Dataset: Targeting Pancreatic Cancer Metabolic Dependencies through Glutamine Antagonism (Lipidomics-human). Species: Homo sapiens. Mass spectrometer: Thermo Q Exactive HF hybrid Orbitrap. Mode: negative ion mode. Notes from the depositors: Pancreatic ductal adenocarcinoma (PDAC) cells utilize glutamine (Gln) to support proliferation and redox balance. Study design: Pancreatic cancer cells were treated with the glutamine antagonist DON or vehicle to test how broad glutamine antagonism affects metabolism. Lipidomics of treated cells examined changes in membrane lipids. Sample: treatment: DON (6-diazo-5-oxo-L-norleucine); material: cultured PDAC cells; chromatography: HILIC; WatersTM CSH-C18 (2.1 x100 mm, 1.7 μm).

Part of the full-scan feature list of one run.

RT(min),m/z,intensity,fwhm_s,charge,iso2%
24.61,156.978,2.7e4,12,-,-
24.64,162.995,6.5e4,10,-,-
24.64,228.992,3.0e4,10,-,-
24.64,91.005,2.3e4,10,-,-
24.66,77.739,7.0e4,8,-,-
24.66,77.761,5.1e4,23,-,-
24.66,121.485,5.0e4,8,-,-
24.66,118.941,4.7e4,15,-,-
24.66,121.530,4.0e4,7,-,-
24.66,77.727,3.4e4,26,-,-
24.66,93.033,2.4e4,27,-,-
24.68,77.763,8.5e4,7,-,-
24.68,94.996,5.3e4,29,-,-
24.68,771.740,4.4e4,33,-,-
24.68,124.970,3.4e4,13,-,-
24.68,91.036,3.0e4,32,-,-
24.68,169.097,2.7e4,8,-,-
24.70,121.509,1.2e5,6,-,-
24.70,121.464,9.7e4,9,-,-
24.70,77.774,7.0e4,6,-,-
24.70,310.876,3.5e4,13,-,-
24.70,90.954,3.0e4,7,-,-
24.73,140.947,7.2e4,31,-,-
24.76,94.963,6.5e4,28,-,-
24.76,121.498,6.3e4,19,-,-
24.76,163.454,5.7e4,13,-,-
24.76,416.841,5.5e4,16,-,-
24.76,220.901,5.3e4,39,-,-
24.76,77.718,5.1e4,12,-,-
24.76,332.900,5.0e4,24,-,-
24.76,158.934,3.9e4,21,-,-
24.76,438.864,3.7e4,23,-,-
24.76,264.898,3.5e4,23,-,-
24.76,121.494,2.7e4,23,-,-
24.76,162.932,2.6e4,8,-,-
24.76,77.745,2.3e4,8,-,-
24.76,232.924,2.3e4,10,-,-
24.76,224.897,2.2e4,6,-,-
24.76,77.747,2.1e4,26,-,-
24.78,77.762,1.2e5,6,-,-
